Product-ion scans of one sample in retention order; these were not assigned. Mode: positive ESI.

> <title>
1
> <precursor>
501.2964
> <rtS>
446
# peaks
120.9679 | 3
195.0052 | 3
271.1115 | 3
341.3016 | 6
342.2981 | 3
361.2769 | 12
362.2783 | 4
363.2824 | 2
381.2957 | 2
443.2540 | 13
460.2505 | 2
461.2626 | 100
462.2673 | 6
495.2406 | 4

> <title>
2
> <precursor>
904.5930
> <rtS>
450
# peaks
123.0439 | 4
184.0730 | 47
185.0781 | 6
283.0174 | 6
341.3052 | 18
342.2998 | 8
395.3030 | 6
501.2326 | 5
627.5265 | 100
627.6147 | 4
628.5403 | 47
629.5393 | 41
630.5561 | 11
902.6375 | 5

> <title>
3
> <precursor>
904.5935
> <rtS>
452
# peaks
133.1018 | 8
135.1172 | 5
169.1104 | 5
184.0732 | 54
265.2468 | 6
283.0258 | 11
341.3023 | 23
355.3141 | 5
400.3397 | 8
627.5322 | 100
628.5358 | 25
629.5441 | 45
630.5530 | 13
729.3952 | 5

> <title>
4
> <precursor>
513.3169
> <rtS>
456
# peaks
98.9845 | 5
104.1061 | 55
124.9991 | 22
155.0092 | 14
173.0195 | 5
184.0718 | 55
185.0777 | 8
247.0544 | 3
249.2588 | 4
314.1733 | 3
341.3045 | 100
342.3077 | 28
510.3900 | 19
511.3922 | 12

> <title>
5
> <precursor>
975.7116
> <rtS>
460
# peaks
104.1091 | 5
264.2672 | 20
282.2737 | 5
466.3285 | 8
508.3757 | 86
509.3763 | 23
510.3877 | 100
511.3914 | 36
612.6062 | 7
613.6085 | 6
630.6179 | 37
631.6157 | 20
954.7294 | 6
955.7178 | 6

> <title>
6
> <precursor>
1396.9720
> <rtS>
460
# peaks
305.1823 | 4
466.3273 | 100
467.3312 | 25
468.3407 | 10
508.3763 | 34
509.3690 | 10
510.3897 | 36
511.3999 | 9
605.5433 | 4
731.6035 | 4
774.6361 | 4
812.5852 | 4
931.6487 | 24
932.6841 | 7

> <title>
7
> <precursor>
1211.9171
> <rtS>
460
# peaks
184.0717 | 48
366.1404 | 7
466.3228 | 16
508.3710 | 22
510.3937 | 11
605.5461 | 35
606.5460 | 22
743.5787 | 11
744.5882 | 68
745.5892 | 43
746.5991 | 100
747.6088 | 31
748.6049 | 16
768.5925 | 7

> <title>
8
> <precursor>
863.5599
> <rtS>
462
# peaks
184.0725 | 41
263.2355 | 7
264.2634 | 11
265.2540 | 12
466.3268 | 9
520.4982 | 12
521.5208 | 10
532.3602 | 8
603.5326 | 100
604.5389 | 49
605.5447 | 38
606.5533 | 18
607.5493 | 7
766.5666 | 7

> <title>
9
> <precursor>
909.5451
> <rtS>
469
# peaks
184.0732 | 54
283.0178 | 100
284.0240 | 15
341.3030 | 12
627.5300 | 15
628.5392 | 23
629.5406 | 52
630.5488 | 20
650.5185 | 11
651.5190 | 10
652.5379 | 11
654.5587 | 13
907.7382 | 9
909.5429 | 57

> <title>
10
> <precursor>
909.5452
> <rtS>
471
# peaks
184.0738 | 50
283.0176 | 100
346.2202 | 10
627.5330 | 16
628.5374 | 36
629.5433 | 46
630.5471 | 21
631.5574 | 23
632.5848 | 9
649.5231 | 23
650.5172 | 21
653.5520 | 17
906.7284 | 12
909.5449 | 38

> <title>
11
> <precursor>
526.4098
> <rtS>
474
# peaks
102.0905 | 9
104.1071 | 3
115.0383 | 6
123.1156 | 13
128.1086 | 3
184.0749 | 7
255.2304 | 50
256.2344 | 10
312.2877 | 100
313.2907 | 20
314.2914 | 3
338.3006 | 5
341.3054 | 5
526.4114 | 10

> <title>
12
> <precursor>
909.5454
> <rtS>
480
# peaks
184.0753 | 63
185.0776 | 19
283.0167 | 100
284.0195 | 7
443.2567 | 9
571.3210 | 8
584.5648 | 8
627.5283 | 20
628.5361 | 30
629.5443 | 73
630.5486 | 15
649.5304 | 12
907.7181 | 14
909.5468 | 34

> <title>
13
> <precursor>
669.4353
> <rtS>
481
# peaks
126.0582 | 12
138.0561 | 99
168.0646 | 100
169.0653 | 15
186.0752 | 34
204.0874 | 57
264.2672 | 50
282.2753 | 13
312.2857 | 13
366.1388 | 47
367.1394 | 12
613.6068 | 16
630.6170 | 59
631.6267 | 38

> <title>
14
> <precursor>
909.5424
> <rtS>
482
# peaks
184.0728 | 59
185.0747 | 12
283.0180 | 100
627.5276 | 27
628.5379 | 18
629.5400 | 41
630.5444 | 28
631.5563 | 14
649.5083 | 11
650.5184 | 9
653.5522 | 9
906.7291 | 10
907.7049 | 9
909.5473 | 44

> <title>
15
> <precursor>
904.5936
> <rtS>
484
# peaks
83.0857 | 5
177.1567 | 5
184.0736 | 83
219.1272 | 5
233.1290 | 5
261.0346 | 5
269.2249 | 7
341.3015 | 23
361.2760 | 5
627.5336 | 100
628.5337 | 47
629.5500 | 43
766.5860 | 5
902.6608 | 8

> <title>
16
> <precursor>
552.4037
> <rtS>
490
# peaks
86.0990 | 13
104.1067 | 14
104.1370 | 7
124.9977 | 8
184.0729 | 100
186.1221 | 5
317.1797 | 6
365.1108 | 5
369.1635 | 7
369.3367 | 11
377.1677 | 6
467.3380 | 6
509.2799 | 9
550.4135 | 6

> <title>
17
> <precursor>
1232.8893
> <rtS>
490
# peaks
168.0641 | 15
184.0720 | 32
204.0859 | 9
366.1391 | 100
367.1422 | 54
368.1407 | 14
742.5665 | 7
744.5900 | 59
745.5930 | 34
746.6017 | 73
747.6079 | 34
748.6104 | 13
766.5734 | 7
770.6004 | 7

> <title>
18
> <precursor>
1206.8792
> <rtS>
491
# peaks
184.0731 | 23
718.5686 | 14
719.5854 | 3
720.5890 | 100
721.5914 | 37
722.5944 | 10
724.5385 | 4
742.5765 | 3
744.5914 | 5
746.6050 | 4
768.6039 | 4
770.6318 | 5
772.6065 | 3
820.6219 | 4

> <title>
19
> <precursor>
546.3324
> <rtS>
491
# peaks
104.1086 | 3
135.0860 | 4
184.0755 | 7
263.0417 | 16
319.1056 | 46
320.1129 | 5
372.3600 | 11
375.1714 | 100
376.1765 | 17
390.3702 | 6
431.2286 | 32
432.2374 | 6
487.3044 | 6
488.3034 | 4

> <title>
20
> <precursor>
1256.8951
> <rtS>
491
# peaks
184.0715 | 32
366.1370 | 4
627.5216 | 5
746.6043 | 6
766.5822 | 12
767.5880 | 8
768.5889 | 25
769.5900 | 12
770.6027 | 100
771.6055 | 34
772.6165 | 45
773.6287 | 14
774.6364 | 18
810.5795 | 4

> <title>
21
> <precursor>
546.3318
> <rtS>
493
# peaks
184.0705 | 4
263.0474 | 5
319.1068 | 35
320.1135 | 8
372.3707 | 3
375.1698 | 100
376.1747 | 27
377.1827 | 3
390.3697 | 4
393.1794 | 5
431.2316 | 27
432.2378 | 11
487.2964 | 6
509.2848 | 2

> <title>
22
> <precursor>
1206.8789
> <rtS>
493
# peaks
184.0743 | 36
187.0933 | 4
249.1919 | 4
583.4936 | 4
718.5627 | 15
720.5886 | 100
721.5943 | 44
722.5878 | 11
723.6154 | 6
724.5184 | 4
742.5624 | 5
746.6069 | 5
771.6069 | 6
792.5829 | 4

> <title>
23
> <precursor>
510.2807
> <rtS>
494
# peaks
123.0813 | 2
138.0539 | 4
175.0834 | 2
184.0732 | 4
283.1520 | 3
285.3101 | 2
303.1790 | 3
352.1447 | 2
379.1782 | 2
397.1509 | 5
453.2138 | 40
454.2170 | 12
462.2450 | 2
510.2808 | 100

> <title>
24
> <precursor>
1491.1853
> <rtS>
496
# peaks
184.0721 | 21
718.5783 | 17
720.5875 | 59
721.5891 | 46
744.5867 | 87
745.5880 | 47
746.6019 | 100
747.6090 | 14
770.6158 | 41
771.6035 | 15
772.6153 | 18
788.6147 | 37
789.6241 | 26
1491.1914 | 61

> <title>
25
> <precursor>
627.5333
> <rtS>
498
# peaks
121.1017 | 11
198.0835 | 10
223.0987 | 15
259.1087 | 9
264.2684 | 100
265.2715 | 22
282.2758 | 10
330.1264 | 12
341.3098 | 14
388.1369 | 10
399.1571 | 10
562.4223 | 9
563.4255 | 9
608.4164 | 9

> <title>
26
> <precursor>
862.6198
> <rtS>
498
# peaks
184.0728 | 61
252.2725 | 12
264.2635 | 10
265.2691 | 10
283.0166 | 12
339.2893 | 11
361.2695 | 13
502.4861 | 8
520.5090 | 16
601.5054 | 8
603.5299 | 100
604.5355 | 31
605.5428 | 38
606.5536 | 19

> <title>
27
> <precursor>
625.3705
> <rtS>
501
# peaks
121.0610 | 9
252.2711 | 12
264.2667 | 100
265.2802 | 8
282.2805 | 15
293.2487 | 9
341.3066 | 19
400.7139 | 10
504.5053 | 11
509.2153 | 9
608.4350 | 9
616.3863 | 10
616.8656 | 15
622.5231 | 10

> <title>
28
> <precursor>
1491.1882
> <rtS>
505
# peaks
184.0706 | 56
720.5883 | 45
744.5879 | 100
745.5839 | 31
746.5988 | 83
747.6049 | 51
770.6042 | 37
771.6060 | 26
772.6180 | 25
788.6179 | 22
789.6141 | 24
1488.1622 | 26
1489.1986 | 28
1491.1782 | 60

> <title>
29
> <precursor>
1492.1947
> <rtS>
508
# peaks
184.0730 | 28
720.5938 | 37
721.5903 | 20
744.5808 | 92
745.5929 | 41
746.6035 | 100
747.6066 | 41
762.6047 | 22
763.5927 | 19
770.5975 | 49
771.6141 | 26
788.6094 | 33
789.6191 | 20
1490.1844 | 35

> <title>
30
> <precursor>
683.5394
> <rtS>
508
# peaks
184.0693 | 40
353.2632 | 19
439.2029 | 15
495.2610 | 68
495.4053 | 18
496.2025 | 12
496.2724 | 35
551.3288 | 86
552.3313 | 49
607.3918 | 100
608.3970 | 43
663.4528 | 41
664.4602 | 42
665.4524 | 26

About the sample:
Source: Homo sapiens
Mass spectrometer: maXis
Method: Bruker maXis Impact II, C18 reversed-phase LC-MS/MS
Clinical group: cystic fibrosis
Material: sputum
Extract: ethyl acetate and methanol
Project: Longitudinal CF Sputum Samples
Tags: Cystic Fibrosis
